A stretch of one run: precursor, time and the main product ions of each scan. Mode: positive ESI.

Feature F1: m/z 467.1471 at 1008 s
139.0748 [29]
153.0502 [38]
167.0651 [52]
194.0872 [24]
204.9558 [41]
307.1534 [27]
309.1294 [40]
332.1418 [39]
336.1852 [35]
340.1083 [60]
421.8499 [24]
424.2235 [48]
439.2320 [44]
467.1427 [100]

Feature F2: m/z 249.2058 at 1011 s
90.9775 [61]
91.0031 [6]
110.0633 [51]
110.0935 [11]
135.1164 [100]
135.1665 [8]
166.9571 [27]
192.9016 [47]
245.7394 [10]

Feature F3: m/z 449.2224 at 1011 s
80.0224 [46]
85.9964 [32]
133.0653 [30]
153.0502 [36]
249.1079 [25]
257.0808 [31]
263.1262 [28]
335.1777 [27]
375.2119 [27]
385.2376 [27]
393.1501 [100]
394.1512 [53]
413.8196 [36]
419.2347 [42]

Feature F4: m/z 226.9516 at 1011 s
77.0371 [15]
84.9571 [6]
90.9764 [100]
91.0163 [4]
91.1227 [5]
91.8862 [2]
100.0419 [3]
100.0520 [2]
124.9642 [13]
215.8335 [7]

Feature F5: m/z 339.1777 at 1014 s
60.0815 [27]
60.9306 [73]
62.9820 [62]
71.0471 [44]
90.9773 [38]
103.9824 [75]
195.1399 [39]
256.0661 [17]
264.1603 [34]
267.0574 [20]
290.1082 [12]
309.1244 [13]
317.2139 [27]
339.1728 [100]

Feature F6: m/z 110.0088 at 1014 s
67.0542 [35]
74.9362 [12]
82.0524 [100]
82.0795 [10]
82.0998 [6]
83.0667 [55]

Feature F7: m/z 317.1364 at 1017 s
71.0494 [58]
80.0448 [55]
80.9465 [58]
82.9414 [42]
90.9758 [100]
96.9953 [37]
108.0861 [52]
111.0432 [47]
137.0951 [67]
193.1252 [58]
227.8401 [81]
256.2591 [71]
272.2371 [39]
317.1360 [81]

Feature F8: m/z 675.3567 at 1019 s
217.0746 [5]
241.1203 [16]
324.8758 [6]
324.8918 [5]
423.2616 [5]
489.0513 [7]
545.3157 [6]
550.6844 [7]
618.9520 [7]
619.8765 [4]
628.3239 [18]
639.3518 [4]
642.2500 [4]
675.3536 [100]

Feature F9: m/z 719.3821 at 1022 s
288.2882 [8]
353.0787 [10]
362.9226 [6]
484.1814 [8]
576.7642 [10]
598.7569 [8]
604.0082 [9]
608.9523 [13]
613.6396 [8]
627.7430 [6]
656.6493 [7]
684.8135 [13]
689.2677 [9]
719.3804 [100]

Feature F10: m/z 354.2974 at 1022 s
71.0843 [28]
90.9773 [39]
93.0701 [17]
96.0430 [27]
153.1284 [16]
155.1413 [33]
169.1214 [30]
182.1912 [21]
188.0865 [25]
239.1482 [19]
270.0745 [15]
293.1686 [30]
337.1667 [24]
354.3001 [100]

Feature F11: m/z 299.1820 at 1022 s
64.9772 [55]
74.0576 [100]
74.0743 [16]
89.0610 [75]
102.0535 [49]
102.8565 [19]
133.1012 [80]
178.0703 [77]
198.2444 [25]
221.0758 [48]
227.7597 [13]
233.1138 [40]
242.2471 [80]
249.8907 [17]

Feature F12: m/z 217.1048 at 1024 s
72.9024 [5]
82.9422 [54]
87.0435 [50]
91.0230 [13]
91.0484 [6]
91.1094 [10]
117.9564 [100]
125.1230 [9]
132.9726 [42]
134.9498 [28]
142.0762 [91]
142.1238 [8]
155.1057 [25]
173.0795 [35]

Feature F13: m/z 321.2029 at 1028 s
70.0635 [28]
80.9476 [19]
144.1382 [27]
145.0138 [44]
179.0777 [13]
193.0865 [23]
217.1234 [9]
233.0668 [36]
279.1677 [12]
283.1194 [16]
287.1967 [22]
303.2016 [28]
305.1741 [31]
321.2031 [100]

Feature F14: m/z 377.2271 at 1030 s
62.9826 [45]
90.9747 [63]
103.0763 [23]
151.0434 [68]
184.8892 [19]
247.1278 [70]
250.0236 [33]
251.0543 [56]
293.1656 [28]
339.1564 [28]
345.2006 [33]
346.1637 [25]
347.1681 [61]
377.2314 [100]

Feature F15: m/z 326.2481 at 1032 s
72.0804 [19]
85.9965 [19]
90.9752 [8]
96.0400 [18]
98.9841 [100]
112.0370 [27]
130.0858 [16]
144.0626 [14]
195.1357 [14]
233.1674 [8]
237.0425 [10]
244.0893 [7]
267.2338 [8]
310.2750 [7]

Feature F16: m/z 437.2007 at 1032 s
74.0592 [8]
89.0578 [10]
109.0258 [9]
163.0672 [7]
171.0650 [12]
207.0993 [7]
236.1591 [7]
238.1471 [10]
379.2782 [7]
379.3291 [9]
380.0400 [20]
381.1471 [6]
405.3085 [13]
437.1943 [100]

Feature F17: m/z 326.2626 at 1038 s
82.0638 [9]
85.9999 [12]
86.0945 [15]
87.0431 [5]
98.9849 [17]
101.9994 [16]
123.1164 [10]
143.0548 [34]
144.0624 [100]
144.1235 [8]
157.0357 [5]
241.1170 [7]
281.2309 [28]
282.2384 [14]

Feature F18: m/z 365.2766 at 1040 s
95.0335 [6]
100.9887 [5]
126.0528 [100]
150.0885 [5]
183.1715 [7]
240.2328 [27]
262.2144 [67]
263.2177 [5]
264.2168 [5]
281.1764 [5]
307.1848 [4]
307.2714 [71]
308.2757 [31]
365.2750 [50]

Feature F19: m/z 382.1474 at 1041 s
82.9462 [13]
86.0593 [19]
123.0409 [22]
168.0350 [12]
200.0876 [16]
212.0411 [12]
213.0366 [100]
214.9126 [14]
215.0406 [16]
240.2310 [14]
246.8563 [18]
249.1791 [14]
265.9535 [17]
335.1467 [16]

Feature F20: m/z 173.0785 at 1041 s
72.9351 [42]
85.9451 [63]
85.9769 [4]
86.9634 [3]
88.0133 [40]
101.9389 [100]
101.9825 [9]
103.9843 [10]
106.9564 [12]
133.0751 [83]
133.1396 [5]
146.0805 [52]
146.1145 [6]
146.1833 [17]

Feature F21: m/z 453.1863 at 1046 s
80.9473 [5]
83.0481 [6]
139.0493 [8]
169.0453 [5]
189.1192 [2]
195.0989 [3]
249.9079 [2]
267.1185 [4]
273.1061 [2]
303.1181 [3]
336.8311 [3]
353.8550 [6]
375.8718 [3]
453.1871 [100]

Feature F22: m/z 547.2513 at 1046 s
90.9741 [4]
223.0898 [5]
226.9521 [6]
230.8564 [8]
247.1773 [4]
294.7270 [3]
365.2714 [3]
431.9067 [5]
445.2237 [3]
463.0232 [4]
466.0811 [3]
503.2525 [5]
514.3046 [6]
547.2503 [100]

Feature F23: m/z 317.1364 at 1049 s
91.0113 [10]
109.0615 [28]
136.0584 [57]
223.0358 [49]
233.1505 [100]
234.1183 [84]
237.0399 [41]
243.2485 [67]
245.0795 [30]
248.8770 [94]
256.0284 [16]
259.1649 [82]
261.2378 [47]
300.1928 [64]

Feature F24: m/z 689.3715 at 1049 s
207.0283 [4]
220.9344 [5]
294.2328 [7]
294.9337 [4]
365.2766 [24]
416.8618 [4]
420.8859 [9]
435.2591 [4]
501.2667 [12]
517.2136 [5]
557.3123 [6]
568.9366 [12]
643.2127 [6]
689.3738 [100]

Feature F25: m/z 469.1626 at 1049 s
64.9770 [57]
129.9884 [73]
133.0851 [25]
134.9981 [79]
165.0846 [46]
200.8877 [80]
216.0413 [100]
220.9334 [46]
295.1492 [67]
365.2757 [42]
377.1808 [47]
399.8284 [34]
415.2166 [86]
469.1574 [80]

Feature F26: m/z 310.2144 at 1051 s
71.0490 [6]
74.0963 [14]
81.0298 [13]
95.0841 [7]
97.0986 [8]
97.9720 [9]
98.9708 [6]
169.1625 [10]
174.0964 [10]
237.1046 [13]
238.1119 [9]
239.1635 [15]
279.2092 [8]
310.2148 [100]

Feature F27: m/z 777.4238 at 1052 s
90.9755 [7]
133.0848 [3]
158.9651 [3]
271.1140 [3]
340.9318 [2]
443.0540 [6]
516.8466 [3]
641.7685 [6]
689.9284 [2]
713.8083 [10]
736.4312 [3]
758.5914 [2]
759.3902 [3]
777.4219 [100]

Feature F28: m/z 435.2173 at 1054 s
96.9229 [17]
108.0543 [13]
136.9321 [26]
153.0487 [11]
263.1260 [23]
305.1614 [15]
319.1865 [25]
322.0023 [9]
337.1324 [9]
338.2662 [9]
379.1701 [100]
380.1736 [57]
381.1757 [7]
405.2603 [13]

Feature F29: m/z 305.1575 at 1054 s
81.0312 [4]
87.0422 [8]
90.9762 [17]
94.0721 [2]
137.0962 [6]
164.1041 [6]
218.0124 [3]
227.2021 [4]
257.2600 [4]
258.1580 [2]
273.1378 [2]
289.1045 [7]
292.1245 [7]
305.1605 [100]

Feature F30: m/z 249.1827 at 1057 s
60.0794 [18]
84.9585 [31]
96.9392 [42]
137.8696 [2]
140.9837 [31]
175.1106 [36]
177.0597 [36]
249.1791 [100]

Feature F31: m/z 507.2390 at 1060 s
111.1127 [8]
177.0324 [11]
281.1007 [17]
303.1572 [9]
303.1920 [10]
348.8162 [14]
408.0591 [8]
445.7906 [13]
447.6847 [11]
476.2342 [28]
476.2549 [29]
485.2634 [19]
485.2857 [8]
507.2426 [100]

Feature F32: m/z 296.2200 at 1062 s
60.0442 [28]
79.0522 [16]
80.9482 [7]
83.0839 [12]
84.0783 [10]
86.0323 [17]
93.0687 [12]
98.9624 [18]
188.1426 [5]
219.8932 [10]
239.0653 [20]
249.1876 [6]
264.1927 [9]
296.2186 [100]

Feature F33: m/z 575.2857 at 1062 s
129.9857 [3]
195.1030 [4]
226.9500 [6]
288.9191 [3]
304.9251 [4]
351.1737 [3]
364.9248 [4]
384.7252 [3]
384.8481 [4]
408.1710 [7]
444.1599 [3]
541.2831 [3]
555.9709 [12]
575.2845 [100]

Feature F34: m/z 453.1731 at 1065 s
64.9773 [3]
107.9649 [3]
121.0722 [3]
139.0343 [2]
153.0553 [2]
256.0734 [2]
270.2735 [1]
272.9242 [2]
319.1105 [3]
331.9885 [2]
413.2657 [4]
435.9307 [2]
436.2741 [1]
453.1710 [100]

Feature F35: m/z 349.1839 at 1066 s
83.0082 [3]
91.0531 [22]
117.9783 [2]
125.0940 [9]
209.1996 [11]
236.1012 [3]
249.1070 [12]
267.1228 [15]
274.9756 [6]
293.1283 [6]
303.1216 [5]
317.2136 [6]
319.1876 [7]
349.1886 [100]

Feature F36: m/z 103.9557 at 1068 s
60.0794 [18]
61.0811 [5]
62.9285 [28]
69.9940 [5]
77.0395 [100]
77.0760 [3]
77.0897 [3]

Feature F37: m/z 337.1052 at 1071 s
71.0871 [8]
81.0668 [9]
99.0793 [21]
127.0767 [10]
136.0515 [11]
138.0481 [17]
155.1425 [100]
155.1963 [7]
175.1116 [10]
184.2082 [6]
186.2298 [9]
224.8988 [10]
271.1703 [14]
337.1039 [8]

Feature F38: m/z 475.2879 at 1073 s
60.0568 [5]
61.0831 [17]
112.0486 [7]
146.9128 [5]
188.0359 [4]
204.9547 [4]
240.2328 [5]
283.9792 [5]
377.8574 [5]
413.8696 [3]
441.2513 [5]
443.2662 [9]
457.2612 [3]
475.2878 [100]

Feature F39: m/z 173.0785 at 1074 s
96.9367 [19]
104.0483 [49]
104.0780 [3]
121.1004 [18]
146.0821 [100]
146.1439 [4]
150.1472 [7]

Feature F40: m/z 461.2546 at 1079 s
64.9785 [36]
71.0846 [18]
85.0264 [21]
85.0471 [32]
135.0037 [23]
148.0845 [32]
266.1709 [34]
282.2755 [16]
316.1596 [42]
319.1870 [16]
321.2556 [18]
400.2495 [16]
433.2811 [35]
461.2526 [100]

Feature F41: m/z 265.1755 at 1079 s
69.0337 [52]
81.9715 [9]
85.9984 [100]
86.0380 [9]
93.0690 [62]
123.0124 [52]
125.9455 [13]
135.0035 [81]
137.0957 [88]
139.0351 [36]
174.2056 [12]
184.1655 [57]
188.8039 [11]
250.2498 [14]

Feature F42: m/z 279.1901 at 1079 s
69.0327 [10]
82.9455 [18]
100.9917 [41]
121.0642 [100]
121.0999 [32]
146.9651 [7]
152.9346 [14]
160.1166 [37]
161.0988 [59]
167.0652 [20]
198.1825 [15]
206.1575 [33]
263.2080 [28]
279.1887 [11]

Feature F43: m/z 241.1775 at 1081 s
71.0868 [3]
81.0708 [43]
81.0977 [3]
86.0994 [13]
102.0900 [100]
109.1008 [22]
115.0059 [25]
115.0507 [2]
123.0773 [11]
151.1494 [37]
168.1756 [49]
199.1178 [29]
241.1760 [17]

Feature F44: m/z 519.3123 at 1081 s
89.0607 [17]
161.0552 [8]
247.9435 [9]
330.9301 [15]
393.2072 [17]
406.2315 [10]
435.1924 [7]
454.3711 [6]
463.2250 [12]
464.1920 [7]
486.2620 [84]
489.2417 [6]
504.2741 [23]
519.3166 [100]

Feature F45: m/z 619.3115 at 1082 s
73.0275 [8]
129.0505 [10]
216.9225 [4]
290.2894 [6]
335.1584 [10]
350.8864 [8]
402.0302 [6]
465.2370 [5]
483.0283 [5]
483.1349 [5]
576.2002 [5]
587.3533 [3]
587.8131 [6]
619.3105 [100]

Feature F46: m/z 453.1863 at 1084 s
79.0545 [12]
80.9462 [8]
90.9739 [4]
99.9794 [5]
136.0806 [5]
223.0936 [9]
243.0998 [6]
248.8828 [5]
294.2012 [8]
408.4521 [4]
415.0424 [6]
431.2206 [7]
437.2469 [7]
453.1876 [100]

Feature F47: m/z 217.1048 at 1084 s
80.9476 [100]
80.9835 [4]
99.0808 [7]
115.0533 [66]
140.1054 [26]
141.1850 [12]
208.0257 [5]
217.1013 [60]

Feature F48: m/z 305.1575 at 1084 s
73.0637 [6]
85.0994 [5]
92.0574 [1]
149.1286 [9]
149.1626 [1]
149.1798 [1]
165.1124 [2]
173.1302 [1]
177.0606 [6]
212.2380 [10]
239.0366 [3]
265.1658 [8]
289.1408 [1]
305.1565 [100]

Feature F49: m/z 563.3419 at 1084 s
90.9771 [10]
158.9613 [8]
238.0720 [3]
250.1040 [3]
274.8798 [4]
358.9283 [4]
365.2744 [3]
395.0419 [3]
403.2364 [3]
428.7369 [3]
456.9194 [7]
487.1830 [6]
542.6246 [12]
563.3458 [100]

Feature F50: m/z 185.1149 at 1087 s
60.9362 [42]
60.9572 [4]
66.0578 [5]
86.9756 [31]
96.9605 [57]
98.9611 [54]
98.9934 [14]
99.9703 [15]
100.9560 [24]
109.0770 [43]
130.1603 [100]
143.9981 [35]
160.0984 [29]
172.1211 [4]

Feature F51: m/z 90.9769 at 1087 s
60.4453 [4]
61.9253 [7]
65.0377 [100]
65.0696 [4]

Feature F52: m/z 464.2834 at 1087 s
126.0221 [94]
144.1008 [43]
160.1179 [37]
183.0631 [100]
189.1277 [37]
189.1613 [32]
262.9207 [45]
335.1836 [76]
339.2655 [63]
348.2146 [36]
350.1831 [38]
364.9377 [77]
387.2070 [48]
464.2809 [83]

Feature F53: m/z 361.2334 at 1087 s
89.0794 [51]
90.9765 [48]
113.0254 [21]
127.0774 [26]
136.0587 [43]
158.9621 [100]
185.1311 [55]
217.0459 [45]
263.1222 [29]
280.2591 [27]
307.1100 [18]
324.8708 [30]
343.2221 [46]
361.2358 [77]

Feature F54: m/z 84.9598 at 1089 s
76.1518 [11]
77.4862 [100]
77.5149 [10]
77.5364 [9]

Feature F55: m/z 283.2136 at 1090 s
69.0704 [71]
80.9465 [8]
89.0606 [100]
90.9765 [20]
95.0866 [50]
97.9665 [38]
97.9855 [8]
120.8984 [21]
172.2079 [14]
197.9984 [32]
227.1789 [15]
239.1283 [54]
245.9849 [11]
268.2635 [69]

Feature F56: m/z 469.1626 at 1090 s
85.0292 [100]
90.9797 [25]
129.9866 [48]
156.0733 [42]
184.8862 [36]
261.1865 [26]
265.0807 [36]
281.1344 [25]
282.9066 [40]
302.0854 [31]
308.8620 [54]
369.0890 [42]
441.1807 [54]
469.1678 [70]

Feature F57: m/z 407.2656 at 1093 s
71.0484 [42]
76.9959 [34]
82.9425 [29]
135.0009 [33]
151.1086 [25]
161.0908 [45]
198.1130 [16]
251.1303 [22]
275.1635 [34]
343.2263 [30]
375.2501 [100]
377.2354 [22]
378.2284 [20]
383.1353 [22]

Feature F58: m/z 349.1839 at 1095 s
64.9755 [9]
80.9465 [12]
82.9455 [15]
90.9763 [29]
107.0485 [20]
156.9808 [20]
184.1850 [21]
204.0139 [12]
220.9306 [17]
269.1418 [17]
314.3044 [13]
317.2075 [24]
333.0771 [10]
349.1842 [100]

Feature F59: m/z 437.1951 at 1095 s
90.9740 [10]
96.9220 [12]
107.9691 [17]
259.0892 [8]
275.1607 [11]
277.0816 [8]
334.2704 [14]
335.2733 [13]
381.1542 [7]
404.3199 [9]
405.1611 [6]
406.2209 [13]
419.1994 [9]
437.1927 [100]

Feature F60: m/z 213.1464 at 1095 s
84.1032 [5]
90.8763 [8]
91.0814 [8]
91.1018 [6]
95.9506 [16]
97.0640 [97]
97.1025 [7]
101.9385 [68]
140.9138 [18]
154.9756 [100]
158.9021 [10]
196.1100 [18]
206.1643 [31]

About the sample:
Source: Homo sapiens
MS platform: 6540 Q-TOF LC/MS
Sample: treatment: IL-12/IL-18 plus anti-CD3/CD28; time: 16 h; material: MAIT cells (CD161+ TCR Va7.2+), intracellular extract
Project: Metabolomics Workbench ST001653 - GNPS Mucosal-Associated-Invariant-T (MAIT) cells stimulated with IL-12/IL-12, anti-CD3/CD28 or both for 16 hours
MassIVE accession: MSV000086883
